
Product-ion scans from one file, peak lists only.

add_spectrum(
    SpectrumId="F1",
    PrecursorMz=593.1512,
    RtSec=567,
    msms=[(593.152,100),(413.088,41),(414.093,10),(415.090,2),(353.067,2),(563.142,2)]
)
